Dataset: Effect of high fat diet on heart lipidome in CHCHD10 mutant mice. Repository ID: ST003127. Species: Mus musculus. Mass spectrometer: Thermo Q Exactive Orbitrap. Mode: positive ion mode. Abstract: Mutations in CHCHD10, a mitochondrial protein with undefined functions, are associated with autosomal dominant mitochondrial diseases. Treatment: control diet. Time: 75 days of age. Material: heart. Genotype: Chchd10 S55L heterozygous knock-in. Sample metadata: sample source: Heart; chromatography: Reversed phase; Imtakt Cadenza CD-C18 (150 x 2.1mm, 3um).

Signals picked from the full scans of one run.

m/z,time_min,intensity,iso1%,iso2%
537.535,19.90,1.8e8,37,7
638.655,19.90,4.4e7,42,11
624.640,19.90,1.7e7,39,9
807.634,19.90,7.1e6,57,15
814.630,19.92,5.3e8,52,15
559.517,19.92,5.0e6,39,-
684.555,19.92,5.0e6,43,12
836.612,19.93,2.5e7,53,-
852.586,19.93,4.2e6,58,20
852.646,19.95,6.1e6,51,14
808.583,20.01,7.8e6,54,-
800.556,20.01,5.6e6,58,18
778.574,20.03,4.1e7,46,-
720.553,20.07,1.5e7,39,12
768.551,20.09,2.6e7,66,-
746.569,20.11,4.0e8,47,12
1189.764,20.11,1.1e7,74,25
605.551,20.11,1.1e7,40,12
796.584,20.13,2.0e7,50,-
864.646,20.13,1.8e7,53,-
754.574,20.15,1.1e7,51,-
824.651,20.15,7.4e6,59,11
831.694,20.17,1.3e7,53,16
776.616,20.19,1.2e7,53,-
840.646,20.21,5.7e7,54,14
761.652,20.21,1.8e7,51,12
802.631,20.23,1.7e8,50,14
684.202,20.23,4.9e7,65,50
772.620,20.23,7.1e6,33,-
634.540,20.24,2.1e7,44,10
866.661,20.24,1.0e7,52,16
746.603,20.24,9.4e6,48,-
824.612,20.24,7.7e6,49,-
813.682,20.24,6.0e6,43,12
639.495,20.24,5.3e6,46,12
778.617,20.24,5.2e6,44,-
756.634,20.26,5.9e6,50,13
660.556,20.28,2.0e7,48,11
665.511,20.28,4.6e6,54,16
589.480,20.28,4.4e6,41,8
773.652,20.30,8.5e7,48,12
584.524,20.30,1.0e7,39,10
795.634,20.30,5.5e6,43,12
772.585,20.34,3.1e7,46,11
828.646,20.34,7.4e6,53,22
804.588,20.38,1.1e7,53,-
799.668,20.40,9.0e7,51,14
780.589,20.40,3.4e7,49,-
748.621,20.40,3.3e7,48,12
802.573,20.40,6.5e6,47,-
821.649,20.42,9.4e6,47,14
774.634,20.44,1.2e7,50,14
824.652,20.46,4.6e6,49,-
588.532,20.48,1.7e7,39,9
610.540,20.50,1.1e8,42,9
615.495,20.50,4.4e7,40,10
548.540,20.50,4.4e7,41,8
566.550,20.50,3.8e7,42,9
575.503,20.50,1.5e7,40,10
631.469,20.50,1.2e7,41,12
313.273,20.50,8.3e6,21,-
1181.039,20.50,6.7e6,78,34
337.273,20.54,1.0e7,24,2
822.600,20.54,5.8e6,52,-
636.556,20.56,1.0e8,44,11
641.511,20.56,3.8e7,43,10
601.518,20.56,1.1e7,42,8
657.485,20.56,1.0e7,46,14
619.529,20.56,6.1e6,44,9
339.289,20.56,4.8e6,22,-
782.604,20.58,1.1e7,50,12
718.610,20.58,4.7e6,50,13
592.566,20.62,4.8e7,43,10
574.555,20.62,4.4e7,42,8
614.548,20.62,2.1e7,43,9
798.600,20.62,4.9e6,55,-
660.556,20.66,4.4e6,51,-
761.588,20.66,4.2e6,-,-
704.558,20.68,5.7e6,44,-
835.664,20.69,5.4e7,54,16
780.590,20.69,1.4e7,54,-
851.638,20.69,7.5e6,53,21
813.683,20.71,6.8e8,53,15
790.631,20.71,8.5e7,52,13
730.574,20.71,2.0e7,48,-
816.646,20.75,2.1e8,51,14
838.628,20.75,1.1e7,54,-
866.661,20.75,5.1e6,56,-
605.584,20.81,7.9e7,39,8
570.546,20.81,2.2e7,39,9
346.333,20.81,9.5e6,22,-
552.607,20.81,8.2e6,45,10
299.258,20.81,8.1e6,20,-
604.577,20.81,5.4e6,-,-
787.668,20.83,6.7e8,51,14
809.649,20.83,6.3e7,50,15
610.539,20.83,2.5e7,39,10
825.622,20.83,8.5e6,52,18
626.513,20.83,7.6e6,35,9
868.677,20.85,8.4e6,59,15
732.588,20.85,5.3e6,46,14
842.662,20.93,1.5e7,55,17
686.571,21.01,2.5e7,49,16
691.527,21.01,1.3e7,48,16
627.535,21.01,8.7e6,48,10
644.561,21.01,6.6e6,44,11
649.516,21.01,5.9e6,50,10
707.500,21.01,4.3e6,52,14
564.644,21.03,6.5e6,44,9
758.221,21.05,3.3e7,72,54
662.571,21.05,6.2e6,47,13
562.556,21.05,6.1e6,40,8
580.566,21.05,6.0e6,40,8
748.585,21.09,6.3e6,50,11
774.600,21.11,1.2e7,48,14
565.567,21.13,1.9e8,40,8
666.687,21.13,4.4e7,46,12
652.671,21.13,1.8e7,45,10
587.548,21.13,1.1e7,35,6
816.702,21.13,6.7e6,29,6
638.655,21.13,4.2e6,46,10
606.582,21.14,6.3e6,41,9
588.571,21.14,4.3e6,45,10
832.663,21.16,1.1e7,50,15
810.682,21.16,6.0e6,46,14
827.699,21.18,4.3e6,57,16
806.647,21.24,1.4e7,53,14
789.683,21.24,1.0e7,45,13
823.665,21.26,2.1e7,53,13
784.666,21.26,1.0e7,54,13
801.684,21.28,1.5e8,51,14
683.500,21.30,9.5e6,39,17
662.571,21.32,1.2e8,47,12
667.526,21.32,3.7e7,49,12
586.540,21.32,1.5e7,-,-
645.545,21.32,1.1e7,42,13
591.495,21.32,9.8e6,39,8
341.305,21.32,7.7e6,27,3
551.503,21.34,6.9e6,41,7
688.587,21.34,5.2e6,52,-
612.556,21.36,1.2e8,43,10
617.511,21.36,4.2e7,40,9
577.519,21.36,2.9e7,42,9
313.273,21.36,1.9e7,20,2
633.485,21.36,9.0e6,40,11
629.550,21.36,7.0e6,43,10
595.529,21.36,5.2e6,37,9
638.571,21.38,1.0e8,44,10
339.289,21.38,2.8e7,24,2
776.652,21.38,6.1e6,49,12
643.526,21.40,3.2e7,43,-
603.534,21.40,1.7e7,44,-
698.254,21.40,9.7e6,61,47
659.500,21.40,6.7e6,41,13
1084.859,21.50,4.3e6,66,30
616.563,21.52,2.0e7,42,10
594.582,21.54,6.6e7,42,9
576.571,21.54,6.4e7,43,9
646.612,21.54,6.1e7,48,11
628.602,21.54,4.1e7,46,10
668.594,21.54,2.1e7,46,10
337.273,21.54,5.7e6,23,-
818.662,21.60,5.8e6,56,-
620.597,21.62,5.3e7,46,11
602.586,21.62,4.3e7,47,10
642.579,21.62,1.8e7,45,10
844.677,21.62,9.3e6,50,17
688.587,21.64,7.1e6,43,-
820.663,21.66,4.2e6,48,13
832.239,21.68,1.5e7,82,63
798.681,21.68,4.5e6,52,14
815.699,21.70,2.7e8,53,15
837.680,21.70,3.6e7,53,15
664.587,21.73,1.9e7,45,11
669.542,21.75,7.7e6,46,11
870.693,21.75,7.2e6,57,16
608.597,21.91,1.1e7,43,10
590.587,21.91,9.5e6,45,9
690.603,21.91,6.9e6,48,12
630.579,21.91,5.6e6,31,-
772.273,21.95,1.2e7,79,60
634.613,21.97,3.1e7,43,10
616.602,21.97,2.2e7,44,10
656.594,21.97,1.3e7,43,10
834.678,21.99,8.1e6,52,16
812.696,21.99,7.2e6,54,16
593.598,22.01,5.8e7,41,9
694.718,22.01,1.6e7,49,11
592.675,22.01,1.2e7,46,9
680.702,22.01,6.8e6,44,10
829.715,22.01,5.4e6,53,16
906.258,22.07,5.7e6,87,80
671.558,22.09,4.6e6,50,-
666.602,22.11,1.5e7,44,10
640.587,22.13,3.7e7,44,10
645.542,22.13,1.3e7,42,10
605.550,22.13,7.4e6,48,-
339.289,22.13,5.8e6,22,-
614.572,22.13,5.8e6,-,-
341.305,22.13,4.9e6,26,-
